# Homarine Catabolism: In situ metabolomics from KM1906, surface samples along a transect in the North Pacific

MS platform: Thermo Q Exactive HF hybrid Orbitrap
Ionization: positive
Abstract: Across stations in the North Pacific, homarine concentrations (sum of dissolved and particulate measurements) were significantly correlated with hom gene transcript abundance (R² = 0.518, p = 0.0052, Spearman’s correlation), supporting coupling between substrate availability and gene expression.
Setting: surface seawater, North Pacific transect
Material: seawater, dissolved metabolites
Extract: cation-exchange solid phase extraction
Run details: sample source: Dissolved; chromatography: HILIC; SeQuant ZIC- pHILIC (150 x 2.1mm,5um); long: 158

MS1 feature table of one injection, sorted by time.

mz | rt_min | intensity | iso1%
266.915 | 16.57 | 1.9e4 | -
143.011 | 16.62 | 1.6e4 | -
338.870 | 16.63 | 2.0e4 | -
124.041 | 16.65 | 1.7e4 | -
364.867 | 16.65 | 1.5e4 | -
379.902 | 16.66 | 1.6e4 | -
395.920 | 16.68 | 4.9e4 | -
381.881 | 16.71 | 1.8e4 | -
474.894 | 16.73 | 8.8e4 | -
401.887 | 16.74 | 6.1e4 | -
166.050 | 16.74 | 2.2e4 | -
261.121 | 16.74 | 1.5e4 | -
323.910 | 16.81 | 2.0e4 | -
124.041 | 16.81 | 1.9e4 | -
295.973 | 16.81 | 1.7e4 | -
333.056 | 16.81 | 1.6e4 | -
171.959 | 16.81 | 1.6e4 | -
100.051 | 16.82 | 1.7e4 | -
151.097 | 16.82 | 1.6e4 | -
175.054 | 16.82 | 1.5e4 | -
294.973 | 16.84 | 1.8e4 | -
141.051 | 16.85 | 4.8e4 | -
105.034 | 16.89 | 1.8e4 | -
78.956 | 16.95 | 3.4e4 | -
111.039 | 16.95 | 1.7e4 | -
77.039 | 16.97 | 2.8e4 | -
186.912 | 17.00 | 2.1e4 | -
276.921 | 17.00 | 1.6e4 | -
304.900 | 17.01 | 3.6e4 | -
480.858 | 17.03 | 2.1e4 | -
506.853 | 17.08 | 1.8e4 | -
421.873 | 17.09 | 1.5e4 | -
582.839 | 17.11 | 2.6e4 | -
580.859 | 17.11 | 1.6e4 | -
404.859 | 17.14 | 2.0e4 | -
360.181 | 17.14 | 1.6e4 | -
604.821 | 17.14 | 1.5e4 | -
242.955 | 17.16 | 2.7e4 | -
195.122 | 17.16 | 1.7e4 | -
202.180 | 17.17 | 1.6e4 | -
130.967 | 17.17 | 1.5e4 | -
399.891 | 17.22 | 6.7e4 | -
124.041 | 17.24 | 2.1e4 | -
279.903 | 17.24 | 2.0e4 | -
314.147 | 17.24 | 1.6e4 | -
165.068 | 17.24 | 1.5e4 | -
356.280 | 17.25 | 1.7e4 | -
274.894 | 17.25 | 1.7e4 | -
304.937 | 17.27 | 1.9e4 | -
321.914 | 17.28 | 3.3e4 | -
107.967 | 17.28 | 1.6e4 | -
351.938 | 17.31 | 2.0e4 | -
166.065 | 17.31 | 1.9e4 | -
179.010 | 17.33 | 1.7e4 | -
482.837 | 17.36 | 2.3e4 | -
209.154 | 17.36 | 1.5e4 | -
353.936 | 17.38 | 1.6e4 | -
402.885 | 17.39 | 3.5e4 | -
356.881 | 17.39 | 3.0e4 | -
296.918 | 17.39 | 2.2e4 | -
379.902 | 17.39 | 1.9e4 | -
212.936 | 17.39 | 1.7e4 | -
300.885 | 17.41 | 4.1e4 | -
218.984 | 17.41 | 2.0e4 | -
124.042 | 17.43 | 2.0e4 | -
128.082 | 17.43 | 1.5e4 | -
277.098 | 17.44 | 2.0e4 | -
136.950 | 17.47 | 5.1e4 | -
444.895 | 17.47 | 1.6e4 | -
208.935 | 17.49 | 2.0e4 | -
77.039 | 17.50 | 2.7e4 | -
129.957 | 17.50 | 2.3e4 | -
124.097 | 17.50 | 1.7e4 | -
142.996 | 17.50 | 1.6e4 | -
218.936 | 17.52 | 6.2e4 | -
217.950 | 17.54 | 2.2e4 | -
184.920 | 17.54 | 1.8e4 | -
107.967 | 17.58 | 1.6e4 | -
234.918 | 17.61 | 9.2e4 | -
140.959 | 17.61 | 4.4e4 | -
242.907 | 17.61 | 3.0e4 | -
250.051 | 17.61 | 2.4e4 | -
107.061 | 17.61 | 1.8e4 | -
202.933 | 17.61 | 1.6e4 | -
120.973 | 17.63 | 3.4e4 | -
70.041 | 17.63 | 2.6e4 | -
502.881 | 17.63 | 2.3e4 | -
418.895 | 17.63 | 1.8e4 | -
280.900 | 17.63 | 1.8e4 | -
220.925 | 17.65 | 6.3e4 | -
186.944 | 17.65 | 4.2e4 | -
375.938 | 17.65 | 2.8e4 | -
142.948 | 17.66 | 9.3e4 | -
203.956 | 17.66 | 9.1e4 | -
96.958 | 17.66 | 7.4e4 | -
164.930 | 17.66 | 6.8e4 | -
268.893 | 17.66 | 4.8e4 | -
240.918 | 17.66 | 4.1e4 | -
274.910 | 17.66 | 2.7e4 | -
452.881 | 17.66 | 2.6e4 | -
275.928 | 17.66 | 2.5e4 | -
110.060 | 17.66 | 2.1e4 | -
218.896 | 17.66 | 1.7e4 | -
278.903 | 17.68 | 8.6e4 | -
298.903 | 17.68 | 1.7e4 | -
378.863 | 17.68 | 1.6e4 | -
214.984 | 17.68 | 1.6e4 | -
315.921 | 17.69 | 2.4e4 | -
86.097 | 17.69 | 1.9e4 | -
165.068 | 17.69 | 1.7e4 | -
230.916 | 17.69 | 1.5e4 | -
122.007 | 17.71 | 4.2e4 | -
77.039 | 17.71 | 3.0e4 | -
139.112 | 17.71 | 1.7e4 | -
374.904 | 17.71 | 1.6e4 | -
100.113 | 17.76 | 9.0e4 | -
212.212 | 17.76 | 1.9e4 | -
89.060 | 17.77 | 1.6e4 | -
480.818 | 17.79 | 2.8e4 | -
662.769 | 17.79 | 2.4e4 | -
544.799 | 17.79 | 2.1e4 | -
239.128 | 17.79 | 1.9e4 | -
500.805 | 17.79 | 1.6e4 | -
328.834 | 17.80 | 8.7e4 | -
381.854 | 17.80 | 3.1e4 | -
384.829 | 17.80 | 3.1e4 | -
400.900 | 17.80 | 2.2e4 | -
173.081 | 17.80 | 1.9e4 | -
139.050 | 17.80 | 1.7e4 | -
362.848 | 17.82 | 9.0e4 | -
77.039 | 17.82 | 3.3e4 | -
520.355 | 17.82 | 2.5e4 | -
562.810 | 17.82 | 2.3e4 | -
353.936 | 17.82 | 1.9e4 | -
122.060 | 17.82 | 1.6e4 | -
522.817 | 17.82 | 1.6e4 | -
71.050 | 17.82 | 1.5e4 | -
602.747 | 17.83 | 4.3e4 | -
124.051 | 17.83 | 2.9e4 | -
403.874 | 17.83 | 2.1e4 | -
365.952 | 17.83 | 2.0e4 | -
230.175 | 17.83 | 1.6e4 | -
403.836 | 17.83 | 1.6e4 | -
568.734 | 17.85 | 7.7e4 | -
300.844 | 17.85 | 7.2e4 | -
803.677 | 17.85 | 5.4e4 | -
808.633 | 17.85 | 3.3e4 | -
369.861 | 17.85 | 3.1e4 | -
521.819 | 17.85 | 2.7e4 | -
517.862 | 17.85 | 2.4e4 | -
125.108 | 17.85 | 1.9e4 | -
625.724 | 17.85 | 1.8e4 | -
344.808 | 17.85 | 1.8e4 | -
195.088 | 17.85 | 1.8e4 | -
108.045 | 17.85 | 1.7e4 | -
289.249 | 17.85 | 1.5e4 | -
186.185 | 17.86 | 2.0e4 | -
516.863 | 17.88 | 3.2e4 | -
590.715 | 17.88 | 2.9e4 | -
786.650 | 17.88 | 2.5e4 | -
302.991 | 17.88 | 2.3e4 | -
214.902 | 17.88 | 1.7e4 | -
798.722 | 17.90 | 7.3e4 | -
597.792 | 17.90 | 5.4e4 | -
264.893 | 17.90 | 4.4e4 | -
592.836 | 17.90 | 4.3e4 | -
357.892 | 17.90 | 3.3e4 | -
624.729 | 17.90 | 3.2e4 | -
366.911 | 17.90 | 3.2e4 | -
531.885 | 17.90 | 2.5e4 | -
286.874 | 17.90 | 2.4e4 | -
579.781 | 17.90 | 2.1e4 | -
574.825 | 17.90 | 2.1e4 | -
337.890 | 17.90 | 2.0e4 | -
227.559 | 17.90 | 2.0e4 | -
166.050 | 17.90 | 1.8e4 | -
159.022 | 17.90 | 1.7e4 | -
619.773 | 17.90 | 1.7e4 | -
255.116 | 17.90 | 1.6e4 | -
148.112 | 17.90 | 1.6e4 | -
285.964 | 17.91 | 8.5e4 | -
502.787 | 17.91 | 8.3e4 | -
793.766 | 17.91 | 8.1e4 | -
781.695 | 17.91 | 6.8e4 | -
754.758 | 17.91 | 6.7e4 | -
771.784 | 17.91 | 5.7e4 | -
298.959 | 17.91 | 5.4e4 | -
542.890 | 17.91 | 4.8e4 | -
569.827 | 17.91 | 4.7e4 | -
788.811 | 17.91 | 4.6e4 | -
319.880 | 17.91 | 4.6e4 | -
547.845 | 17.91 | 4.1e4 | -
344.929 | 17.91 | 3.9e4 | -
759.713 | 17.91 | 3.6e4 | -
535.780 | 17.91 | 3.4e4 | -
352.937 | 17.91 | 3.2e4 | -
423.915 | 17.91 | 3.1e4 | -
258.930 | 17.91 | 2.8e4 | -
540.741 | 17.91 | 2.5e4 | -
425.856 | 17.91 | 2.1e4 | -
